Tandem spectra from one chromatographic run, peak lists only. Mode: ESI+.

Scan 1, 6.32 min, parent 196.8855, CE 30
strong (>30%): 197.174
weak (<5%): 197.132 197.217

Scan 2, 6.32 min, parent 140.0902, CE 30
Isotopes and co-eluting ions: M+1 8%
strong (>30%): 140.090
medium (5-30%): 97.084
weak (<5%): 113.079

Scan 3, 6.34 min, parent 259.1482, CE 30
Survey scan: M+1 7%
strong (>30%): 54.323 88.079 101.555 115.839 134.476 159.069 212.679

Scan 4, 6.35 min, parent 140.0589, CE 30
strong (>30%): 97.084 113.079
medium (5-30%): 95.069 140.057

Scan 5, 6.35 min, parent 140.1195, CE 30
strong (>30%): 97.084
medium (5-30%): 95.069 113.079

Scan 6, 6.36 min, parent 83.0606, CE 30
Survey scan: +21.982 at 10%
strong (>30%): 83.061
weak (<5%): 56.050

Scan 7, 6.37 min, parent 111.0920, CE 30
strong (>30%): 111.092
medium (5-30%): 70.065

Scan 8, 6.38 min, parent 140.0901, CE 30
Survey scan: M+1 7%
strong (>30%): 140.090
medium (5-30%): 97.084
weak (<5%): 113.079

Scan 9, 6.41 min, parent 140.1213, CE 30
strong (>30%): 97.084 113.079

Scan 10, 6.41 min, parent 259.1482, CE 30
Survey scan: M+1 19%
strong (>30%): 137.459 220.731

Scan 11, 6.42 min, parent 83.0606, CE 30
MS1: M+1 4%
strong (>30%): 83.061
weak (<5%): 56.050

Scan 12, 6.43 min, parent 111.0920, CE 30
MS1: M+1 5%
strong (>30%): 111.092
medium (5-30%): 70.065

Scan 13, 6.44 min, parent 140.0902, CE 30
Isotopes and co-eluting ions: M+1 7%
strong (>30%): 140.090
medium (5-30%): 97.084
weak (<5%): 113.079

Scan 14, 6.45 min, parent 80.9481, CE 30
strong (>30%): 54.034 65.994 80.948

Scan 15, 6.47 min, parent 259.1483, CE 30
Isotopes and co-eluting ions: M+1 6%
strong (>30%): 57.322 62.437 74.836 79.017 153.384

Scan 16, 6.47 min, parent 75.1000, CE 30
strong (>30%): 75.100
weak (<5%): 56.281 63.486 64.991 69.770 71.727

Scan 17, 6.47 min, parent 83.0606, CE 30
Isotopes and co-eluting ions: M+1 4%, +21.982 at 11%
strong (>30%): 83.061
weak (<5%): 56.050

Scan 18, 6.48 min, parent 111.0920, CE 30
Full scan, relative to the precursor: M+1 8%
strong (>30%): 111.092
medium (5-30%): 70.065

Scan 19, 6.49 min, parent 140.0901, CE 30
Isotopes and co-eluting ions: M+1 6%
strong (>30%): 140.090
medium (5-30%): 97.084
weak (<5%): 113.079

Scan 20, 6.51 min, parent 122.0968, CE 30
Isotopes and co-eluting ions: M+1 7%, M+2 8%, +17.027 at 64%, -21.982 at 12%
strong (>30%): 122.097
weak (<5%): 79.054

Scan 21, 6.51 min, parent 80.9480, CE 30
strong (>30%): 80.948
medium (5-30%): 52.983 54.035

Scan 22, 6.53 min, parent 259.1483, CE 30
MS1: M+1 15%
strong (>30%): 50.760 55.136 62.027 64.703 64.879 77.663 82.429 105.799

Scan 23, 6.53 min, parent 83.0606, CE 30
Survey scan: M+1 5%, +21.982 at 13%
strong (>30%): 83.061
weak (<5%): 56.050

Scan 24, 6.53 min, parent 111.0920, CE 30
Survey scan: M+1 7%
strong (>30%): 111.092
medium (5-30%): 70.065

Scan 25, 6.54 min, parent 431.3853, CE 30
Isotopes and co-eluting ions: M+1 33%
strong (>30%): 338.259 413.289
medium (5-30%): 73.994 81.071

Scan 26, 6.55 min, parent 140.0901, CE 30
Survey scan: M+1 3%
strong (>30%): 140.090
medium (5-30%): 97.084
weak (<5%): 96.937 113.079

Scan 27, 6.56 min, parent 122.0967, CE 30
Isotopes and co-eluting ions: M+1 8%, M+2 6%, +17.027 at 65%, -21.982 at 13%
strong (>30%): 122.097
weak (<5%): 79.054

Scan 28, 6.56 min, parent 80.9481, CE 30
strong (>30%): 80.948
medium (5-30%): 54.034

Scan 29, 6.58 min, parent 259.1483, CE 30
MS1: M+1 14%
strong (>30%): 113.508 253.359

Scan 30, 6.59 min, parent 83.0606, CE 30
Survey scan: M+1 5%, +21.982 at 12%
strong (>30%): 83.061
weak (<5%): 56.050

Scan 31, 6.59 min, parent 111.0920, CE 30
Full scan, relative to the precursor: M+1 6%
strong (>30%): 111.092
medium (5-30%): 70.065

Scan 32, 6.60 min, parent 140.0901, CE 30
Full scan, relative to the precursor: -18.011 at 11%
strong (>30%): 140.090
medium (5-30%): 97.084
weak (<5%): 65.947 113.079

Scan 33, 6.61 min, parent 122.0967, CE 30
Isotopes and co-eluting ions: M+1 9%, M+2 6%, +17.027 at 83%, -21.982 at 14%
strong (>30%): 122.097
weak (<5%): 79.054

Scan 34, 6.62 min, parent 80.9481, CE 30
strong (>30%): 80.948
medium (5-30%): 65.994 67.947

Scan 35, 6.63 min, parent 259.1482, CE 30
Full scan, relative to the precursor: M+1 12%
strong (>30%): 63.381 65.823 70.247 86.196 98.144 103.305 161.803 199.574

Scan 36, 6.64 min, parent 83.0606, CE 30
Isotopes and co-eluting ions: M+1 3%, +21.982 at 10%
strong (>30%): 83.061
weak (<5%): 56.050

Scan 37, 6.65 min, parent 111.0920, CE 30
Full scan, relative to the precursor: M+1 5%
strong (>30%): 111.092
medium (5-30%): 70.065

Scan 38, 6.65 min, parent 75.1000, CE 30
strong (>30%): 75.100
weak (<5%): 59.606

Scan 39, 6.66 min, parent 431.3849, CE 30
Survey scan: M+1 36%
strong (>30%): 69.000 72.915 86.012 228.892

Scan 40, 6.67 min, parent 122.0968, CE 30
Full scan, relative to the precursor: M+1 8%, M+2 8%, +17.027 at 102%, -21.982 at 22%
strong (>30%): 122.097
weak (<5%): 122.061 122.070 122.117

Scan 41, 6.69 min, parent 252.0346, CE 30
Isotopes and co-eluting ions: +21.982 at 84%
strong (>30%): 252.034
medium (5-30%): 83.022 207.012
weak (<5%): 156.034

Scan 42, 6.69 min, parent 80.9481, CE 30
strong (>30%): 80.948
medium (5-30%): 54.034 54.592 68.667

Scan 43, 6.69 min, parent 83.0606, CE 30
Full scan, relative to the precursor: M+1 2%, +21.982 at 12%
strong (>30%): 83.061
weak (<5%): 56.050

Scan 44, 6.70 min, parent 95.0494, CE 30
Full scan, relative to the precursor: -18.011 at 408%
strong (>30%): 95.050
medium (5-30%): 58.594

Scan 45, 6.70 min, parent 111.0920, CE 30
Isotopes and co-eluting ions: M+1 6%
strong (>30%): 111.092
medium (5-30%): 70.065

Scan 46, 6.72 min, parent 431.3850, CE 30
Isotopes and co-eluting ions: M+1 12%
strong (>30%): 60.313 110.219 124.227 146.954 150.496 155.218 209.844 305.619 355.506 413.290

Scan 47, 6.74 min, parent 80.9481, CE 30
strong (>30%): 80.948
medium (5-30%): 56.929 64.036 79.054

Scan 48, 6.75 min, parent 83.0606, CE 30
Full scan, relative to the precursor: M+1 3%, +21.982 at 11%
strong (>30%): 83.061
weak (<5%): 56.050

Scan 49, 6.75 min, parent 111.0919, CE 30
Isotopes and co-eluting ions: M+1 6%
strong (>30%): 111.092
medium (5-30%): 70.065

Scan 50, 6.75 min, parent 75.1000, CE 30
strong (>30%): 75.100
weak (<5%): 75.055

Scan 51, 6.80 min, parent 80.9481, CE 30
strong (>30%): 80.948
medium (5-30%): 51.101 59.554

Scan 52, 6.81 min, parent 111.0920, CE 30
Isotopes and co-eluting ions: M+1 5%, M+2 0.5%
strong (>30%): 111.092
medium (5-30%): 70.065

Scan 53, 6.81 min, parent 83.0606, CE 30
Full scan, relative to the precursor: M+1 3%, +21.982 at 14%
strong (>30%): 83.061
weak (<5%): 56.050

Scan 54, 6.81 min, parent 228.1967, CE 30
strong (>30%): 175.149 193.160
medium (5-30%): 185.005

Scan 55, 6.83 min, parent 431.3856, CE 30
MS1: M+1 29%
strong (>30%): 77.112 81.070 86.081 95.086 150.123 358.101 422.766

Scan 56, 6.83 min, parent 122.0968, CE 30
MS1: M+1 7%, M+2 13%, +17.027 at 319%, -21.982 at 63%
strong (>30%): 122.097
weak (<5%): 79.054

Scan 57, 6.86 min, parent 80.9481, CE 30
strong (>30%): 60.871 75.807 80.948

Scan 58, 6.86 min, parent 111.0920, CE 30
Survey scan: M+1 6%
strong (>30%): 111.092
medium (5-30%): 70.065

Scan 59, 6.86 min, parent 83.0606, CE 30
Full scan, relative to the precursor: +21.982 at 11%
strong (>30%): 83.061
weak (<5%): 56.050

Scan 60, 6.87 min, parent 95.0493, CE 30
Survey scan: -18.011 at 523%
strong (>30%): 95.049
medium (5-30%): 53.039

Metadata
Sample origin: Homo sapiens
Instrument: Thermo Q Exactive Plus Orbitrap
Study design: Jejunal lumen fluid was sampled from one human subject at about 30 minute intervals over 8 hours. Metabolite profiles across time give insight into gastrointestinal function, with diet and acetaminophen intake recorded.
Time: time point 19
Material: jejunum lumen supernatant
Method: HILIC, positive mode
Run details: factor: Time point 19
Project: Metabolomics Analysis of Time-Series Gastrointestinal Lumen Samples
